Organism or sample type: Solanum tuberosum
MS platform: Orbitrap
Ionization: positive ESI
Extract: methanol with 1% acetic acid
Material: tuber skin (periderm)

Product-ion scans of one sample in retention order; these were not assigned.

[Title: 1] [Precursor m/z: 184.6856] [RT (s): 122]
m/z  Relative %
84.9604  100
117.9800  32
116.9722  24
102.9707  21
143.9967  16
162.0071  16
100.1125  14
132.9669  10
114.9568  9
161.9692  9
120.9811  8
115.9642  7
69.0706  4
134.0126  4

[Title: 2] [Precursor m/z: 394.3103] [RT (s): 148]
m/z  Relative %
209.1170  100
394.3098  88
135.0804  71
379.2865  7
377.1974  5
107.0492  4

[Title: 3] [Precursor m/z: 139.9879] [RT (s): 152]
m/z  Relative %
74.0972  100
116.9721  20
114.0892  12
56.9657  7

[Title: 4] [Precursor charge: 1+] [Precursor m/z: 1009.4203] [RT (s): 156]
m/z  Relative %
1009.4137  100
434.1787  17
823.3365  11
598.2263  8
429.1719  8
543.2303  7
617.5923  6
570.2278  6
296.1355  6
615.2532  6
100.9597  5
299.7834  5
74.1008  4

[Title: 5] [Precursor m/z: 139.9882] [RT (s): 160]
m/z  Relative %
74.0971  100
116.9721  21
114.0891  11
56.9655  4

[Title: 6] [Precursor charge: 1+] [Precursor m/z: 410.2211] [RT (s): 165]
m/z  Relative %
387.2056  100
369.1951  72
247.0852  50
229.0753  49
351.1841  38
333.1748  18
150.1272  9
269.1069  5
204.1754  5
243.0901  5
217.0758  5
257.0693  4

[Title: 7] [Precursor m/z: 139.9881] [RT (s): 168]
m/z  Relative %
74.0971  100
116.9720  21
114.0890  14
56.9656  5

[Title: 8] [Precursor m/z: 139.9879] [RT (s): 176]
m/z  Relative %
74.0973  100
116.9723  28
114.0895  12
56.9657  5
57.9357  4

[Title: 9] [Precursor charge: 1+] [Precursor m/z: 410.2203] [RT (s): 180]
m/z  Relative %
387.2040  100
369.1935  57
229.0738  46
247.0841  45
351.1831  25
257.0678  11
333.1734  11
258.0757  10
276.0869  8
410.2172  7
217.0740  5
259.0855  4

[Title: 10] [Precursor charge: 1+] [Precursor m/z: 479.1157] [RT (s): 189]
m/z  Relative %
479.1155  100
397.1312  22
341.1046  18
433.1103  9
367.1223  6
445.4335  4
461.4796  4
172.0122  4
232.0953  4
185.9681  3
262.2852  3
82.0986  3

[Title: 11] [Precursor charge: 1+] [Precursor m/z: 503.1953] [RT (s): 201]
m/z  Relative %
457.1895  100
341.1061  24
383.1528  15
148.0044  14
131.0017  13
149.0128  12
225.0432  9
503.1947  9
415.1421  7
340.0981  7
191.0591  6
56.9657  5
129.9940  5
303.0899  4
285.0787  4

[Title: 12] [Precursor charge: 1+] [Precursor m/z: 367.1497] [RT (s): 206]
m/z  Relative %
367.1487  100
331.1735  4
343.8802  3
275.8908  2
198.0008  2
122.8428  2
81.9101  2

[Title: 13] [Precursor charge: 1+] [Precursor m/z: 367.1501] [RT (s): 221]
m/z  Relative %
367.1499  100
331.1718  3
285.8744  2

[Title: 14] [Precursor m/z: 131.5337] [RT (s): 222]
m/z  Relative %
97.0100  100
88.0048  83
86.0970  49
115.9643  23
88.0236  13
106.0151  11
116.9723  8
122.0195  6
56.9656  5
69.0706  5

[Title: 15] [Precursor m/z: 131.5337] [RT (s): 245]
m/z  Relative %
97.0099  100
88.0048  68
86.0970  29
115.9642  25
106.0151  15
116.9721  10
88.0237  9
122.0194  4

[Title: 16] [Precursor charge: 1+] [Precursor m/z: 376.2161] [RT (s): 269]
m/z  Relative %
335.1888  100
317.1778  32
353.1998  30
120.1470  7
139.9964  7
176.0523  7
183.0987  6

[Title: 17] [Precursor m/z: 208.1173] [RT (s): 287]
m/z  Relative %
84.9605  100
143.9972  28
102.9709  19
125.9866  8
120.9813  7
162.0078  7

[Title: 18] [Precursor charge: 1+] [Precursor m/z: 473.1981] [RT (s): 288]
m/z  Relative %
473.1976  100
172.9525  37
337.2044  25
228.9784  25
190.9631  22
455.1855  16
319.1943  13
154.9418  12
210.9684  10
364.2875  6
246.9899  5
166.0526  4
90.1062  3

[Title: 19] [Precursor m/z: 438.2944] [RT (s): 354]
m/z  Relative %
89.0602  100
239.1485  83
438.2948  65
133.0859  52
421.3521  9
177.1122  8
151.0961  4

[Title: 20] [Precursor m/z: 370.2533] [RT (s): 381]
m/z  Relative %
370.2542  100
265.1816  13
342.2423  8
86.0981  7
219.7839  7
137.9598  7
114.9501  6
53.0375  6

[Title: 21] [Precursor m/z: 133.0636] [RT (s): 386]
m/z  Relative %
133.0635  100
98.0077  95
89.0025  69
99.0064  22
117.9597  22
90.0012  19
92.0376  12
107.0129  11
118.9677  10
106.0530  8
88.0220  7
65.0268  7
101.0121  6
119.9570  6

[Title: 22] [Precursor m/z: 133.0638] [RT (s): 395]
m/z  Relative %
98.0079  100
133.0637  87
89.0026  76
99.0065  30
117.9599  25
90.0014  21
107.0131  10
92.0377  10
118.9680  9
101.0120  8
106.0531  7
65.0270  6
119.9576  6
88.0223  5
108.0118  5

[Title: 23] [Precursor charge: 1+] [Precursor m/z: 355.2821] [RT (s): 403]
m/z  Relative %
355.2824  100
308.9001  20
331.9142  8
218.8684  8
236.8789  6
338.1898  5
106.1011  5
90.9771  4

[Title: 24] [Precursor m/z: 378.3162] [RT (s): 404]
m/z  Relative %
378.3168  100
89.0604  22
151.0968  14
91.9638  8
275.8606  7
91.9419  6
163.9197  6
51.0736  6
311.2749  5
87.9894  5

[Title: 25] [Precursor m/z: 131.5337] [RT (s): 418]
m/z  Relative %
97.0102  100
88.0050  82
115.9645  23
106.0154  11
116.9725  9
62.9300  8
121.9666  7
86.0972  5

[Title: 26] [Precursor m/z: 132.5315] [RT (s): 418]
m/z  Relative %
98.0078  100
89.0026  78
117.9599  24
107.0129  16
97.0102  11
88.0049  9
86.0972  9
118.9678  8
62.9300  6
121.9663  6

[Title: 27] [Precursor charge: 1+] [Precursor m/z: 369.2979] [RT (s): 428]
m/z  Relative %
369.2984  100
84.0254  3
84.9082  3
90.9773  3
340.9804  3
82.1086  3
146.1914  3
77.0115  3

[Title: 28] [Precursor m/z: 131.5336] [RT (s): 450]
m/z  Relative %
97.0100  100
88.0048  85
115.9643  24
62.9299  14
121.9662  13
106.0151  11
116.9723  8
85.0768  6
91.0297  4
86.0969  4

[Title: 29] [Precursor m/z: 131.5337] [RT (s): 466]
m/z  Relative %
97.0100  100
88.0048  76
115.9643  24
91.0296  12
62.9299  10
106.0152  10
116.9724  9
121.9662  6

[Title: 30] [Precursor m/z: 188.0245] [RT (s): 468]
m/z  Relative %
165.0085  100
106.0531  46
123.9647  33
123.9819  28
147.0793  28
147.0665  27
146.9979  16
121.9665  16
107.0609  12
65.0269  10
165.0771  10
146.9803  8
106.0406  6
64.9280  5
175.0042  5
120.9759  4

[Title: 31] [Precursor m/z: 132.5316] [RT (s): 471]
m/z  Relative %
98.0079  100
89.0027  78
91.0298  39
117.9599  24
92.0377  23
65.0270  16
93.0455  11
106.0532  9
107.0131  9
88.0049  9
105.0456  8
107.0485  8
62.9300  8
109.9493  8
97.0102  7
118.9678  7
121.9664  6
91.9389  6
118.0404  4

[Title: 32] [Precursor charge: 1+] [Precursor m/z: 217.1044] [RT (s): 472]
m/z  Relative %
217.1043  100
200.1054  13
176.0926  6
85.0670  3
190.7834  3
156.9291  3
203.0791  3
135.0677  3
60.0734  3

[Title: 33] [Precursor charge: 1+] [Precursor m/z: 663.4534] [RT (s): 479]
m/z  Relative %
495.2660  100
327.0781  65
439.2031  54
383.1406  54
663.4568  51
607.3899  44
57.0708  33
551.3278  26
251.0472  5
627.2878  4

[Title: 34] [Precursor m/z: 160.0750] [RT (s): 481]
m/z  Relative %
120.0562  100
138.0666  61
160.0751  49
133.0639  19
119.0489  18
92.0377  13
93.0457  13
137.0583  4
119.0613  4
145.0513  4

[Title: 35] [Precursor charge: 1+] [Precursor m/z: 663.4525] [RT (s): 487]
m/z  Relative %
495.2650  100
439.2023  79
663.4545  78
327.0779  76
383.1393  67
607.3925  48
551.3282  31
57.0707  30
251.0476  8
552.5647  7
312.7567  6
445.8654  6
101.9247  5
160.8488  5

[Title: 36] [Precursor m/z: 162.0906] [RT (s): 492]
m/z  Relative %
80.0376  100
121.0641  49
120.0557  22
162.0877  18
122.0664  9
82.0531  5
139.0739  5
81.0453  4

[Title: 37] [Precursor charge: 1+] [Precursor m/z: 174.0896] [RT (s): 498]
m/z  Relative %
174.0895  100
92.0372  60
133.0631  53
106.0526  11
147.0786  10
65.0266  8
107.0478  4
132.0550  4

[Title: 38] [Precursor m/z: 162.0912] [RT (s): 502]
m/z  Relative %
80.0378  100
121.0643  62
120.0561  21
162.0888  16
122.0675  8
81.0455  6
82.0535  5
139.0735  4
53.0269  4

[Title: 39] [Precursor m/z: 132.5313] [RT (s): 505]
m/z  Relative %
98.0077  100
89.0025  79
117.9597  29
97.0100  11
107.0128  10
118.9676  9
88.0048  8

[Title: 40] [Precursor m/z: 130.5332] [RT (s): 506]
m/z  Relative %
87.0044  100
113.9636  28
96.0095  14
77.9991  4

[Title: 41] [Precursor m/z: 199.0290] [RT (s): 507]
m/z  Relative %
125.0023  100
176.0130  30
158.0025  20
97.0079  19
106.9921  17
74.0970  5

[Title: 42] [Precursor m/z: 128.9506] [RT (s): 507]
m/z  Relative %
86.0068  100
111.9684  31
95.0119  23
112.0995  22
85.0073  12
123.9656  4

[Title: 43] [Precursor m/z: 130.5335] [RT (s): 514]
m/z  Relative %
87.0048  100
113.9641  25
96.0100  17
125.9613  7
